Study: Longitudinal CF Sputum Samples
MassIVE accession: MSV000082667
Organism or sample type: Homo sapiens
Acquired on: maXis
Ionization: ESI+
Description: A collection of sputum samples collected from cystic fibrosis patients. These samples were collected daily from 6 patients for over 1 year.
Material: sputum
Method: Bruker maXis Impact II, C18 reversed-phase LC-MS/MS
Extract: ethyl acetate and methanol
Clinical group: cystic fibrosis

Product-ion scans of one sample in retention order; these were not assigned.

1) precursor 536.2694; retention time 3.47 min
120.0848|100; 536.2697|86; 277.1186|82; 279.1691|54; 318.1785|48; 215.1410|43; 201.0880|40; 366.1672|38
447.2199|34; 259.0911|34; 241.0857|34; 205.0936|32; 171.1140|31; 229.1165|26; 518.2574|24; 243.1337|23
295.1693|23; 132.1037|22; 136.0797|21; 121.0849|21; 334.1371|20; 219.0973|20; 448.2311|20; 104.0528|20
249.1261|20; 423.1846|19; 201.1206|18; 419.2260|18

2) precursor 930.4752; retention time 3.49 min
403.1814|100; 930.4731|52; 404.1941|21; 415.2166|14; 528.3004|12; 516.2649|10; 928.4512|10; 517.2567|9
510.2835|8; 500.2889|8; 229.1534|8; 173.0944|7; 314.2019|7; 227.1058|7; 799.3638|6; 684.2939|6
841.4449|6; 530.3231|6; 860.4069|6; 199.1167|5; 590.2845|5; 847.8290|5; 373.1972|5; 912.8334|5
842.4240|5; 292.1008|5; 626.3677|5; 244.1899|5

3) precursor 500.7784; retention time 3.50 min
215.1378|100; 173.1290|84; 159.0913|50; 486.2578|47; 201.1249|43; 131.0809|25; 183.1142|24; 129.1035|22
272.1269|19; 258.1456|18; 263.1447|18; 229.1512|17; 225.1242|17; 120.0830|17; 315.1813|16; 243.1325|16
212.1425|15; 136.0753|15; 197.1259|15; 400.2122|14; 229.1199|14; 302.1700|14; 201.0766|14; 428.2124|13
482.2738|13; 222.1286|12; 372.1891|12; 244.1665|12

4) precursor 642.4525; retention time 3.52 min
642.4531|100; 284.1940|79; 397.2774|35; 246.1803|34; 171.1135|25; 285.1985|19; 359.2672|18; 239.1760|17
199.1793|14; 229.1565|14; 227.1743|13; 201.1210|12; 136.0772|12; 243.1325|12; 369.2864|10; 203.1033|9
215.1379|8; 86.1028|8; 185.1653|8; 312.1703|8; 355.2666|7; 120.0836|7; 370.2828|7; 472.3423|7
398.2760|7; 496.3469|7; 129.1029|7; 409.2000|7

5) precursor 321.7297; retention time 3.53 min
86.1002|100; 147.1145|85; 143.1190|83; 199.1814|77; 246.1797|69; 130.0888|56; 227.1742|25; 129.1045|19
84.0856|18; 185.1652|18; 228.1743|13; 110.0729|12; 200.1831|10; 247.1815|10; 148.1165|9; 120.0826|8
87.1065|8; 229.1567|6; 144.1205|6; 171.1148|5; 238.1863|5; 265.1072|4; 132.0895|4; 201.1278|4
191.0876|4; 133.0635|4; 213.1576|3; 208.1074|3

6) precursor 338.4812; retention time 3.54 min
129.1039|100; 240.1383|35; 86.0998|28; 155.0801|23; 199.1828|18; 283.1777|17; 260.1951|17; 127.0886|15
226.1546|14; 87.1025|13; 243.1720|13; 84.0839|11; 303.1371|11; 181.1353|10; 299.2244|10; 258.1389|10
286.1402|10; 204.0848|9; 213.1602|9; 110.0707|9; 183.1529|8; 124.1316|8; 185.1656|8; 231.1035|8
307.1769|8; 130.0668|8; 171.0744|8; 200.0571|8

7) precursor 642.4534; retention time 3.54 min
642.4464|100; 284.1980|89; 171.1134|57; 285.2026|40; 129.1056|39; 246.1789|33; 201.1238|32; 147.1143|29
383.2611|28; 397.2772|23; 229.1534|23; 136.0785|21; 472.3494|17; 132.1017|17; 217.0797|17; 155.0805|17
302.1448|16; 116.0726|16; 185.1654|16; 227.1772|16; 369.2884|16; 270.1753|15; 229.1196|14; 215.1416|14
212.1080|13; 112.0901|13; 187.1114|13; 396.2161|13

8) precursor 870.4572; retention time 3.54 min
628.3293|100; 870.4566|87; 739.3599|52; 629.3317|46; 398.1653|34; 497.2346|32; 640.2952|24; 740.3636|21
270.1083|16; 721.3632|14; 498.2411|12; 610.3180|12; 622.2801|12; 638.7934|11; 630.3444|11; 399.1702|11
287.1331|10; 480.2064|10; 243.1374|9; 370.1706|9; 722.3376|9; 380.1532|9; 611.2958|8; 852.4504|8
741.3701|7; 366.1307|7; 642.2909|6; 229.1555|6

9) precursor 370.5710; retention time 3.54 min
355.2798|100; 284.1258|65; 270.1917|49; 155.0817|44; 242.1976|31; 130.0885|25; 225.1701|25; 112.0905|25
187.0745|22; 157.1086|22; 331.2328|21; 147.1123|21; 300.1524|18; 307.6712|16; 256.1259|16; 120.0842|16
127.0903|15; 84.0877|15; 197.1267|14; 86.0992|13; 218.1495|13; 235.1158|12; 169.0957|12; 356.2843|12
286.1459|11; 186.1229|11; 336.0914|11; 228.1645|11

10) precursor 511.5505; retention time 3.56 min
215.1395|100; 251.1503|27; 338.1777|22; 229.1577|21; 229.1167|20; 451.2621|19; 212.1043|19; 434.2572|19
201.1223|17; 185.0908|16; 110.0759|15; 120.0834|15; 452.2672|14; 243.1316|14; 433.2567|13; 279.1743|13
509.9468|13; 173.1303|13; 231.0578|12; 235.1246|10; 147.1143|10; 202.1279|9; 263.1379|9; 213.0943|9
191.1207|9; 285.1315|9; 414.2184|9; 496.2576|9

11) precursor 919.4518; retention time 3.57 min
919.4468|100; 803.3561|11; 804.3629|10; 215.1351|9; 688.6304|8; 213.0828|7; 917.5450|7; 267.1404|7
276.1421|7; 257.1128|7; 826.8635|6; 410.2383|6; 795.3257|6; 263.1370|6; 917.4884|6; 417.1719|6
714.7330|6; 675.9489|6; 690.3027|5; 428.1730|5; 902.4950|5; 915.4540|5; 633.3087|5; 411.1979|5
430.1087|5; 728.8226|5; 879.3169|5; 543.2615|5

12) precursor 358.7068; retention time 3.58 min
173.1294|100; 254.1603|56; 237.1336|41; 185.1043|35; 120.0832|23; 116.0730|22; 195.1136|21; 263.1377|20
259.1522|19; 194.1288|18; 86.1004|16; 174.1324|14; 201.1219|12; 128.1074|11; 255.1663|10; 113.0743|9
305.1610|9; 175.1174|8; 217.1363|8; 212.1392|7; 157.1097|7; 155.0834|6; 272.1723|6; 244.1435|6
260.1629|6; 95.0615|6; 287.1498|5; 238.1365|5
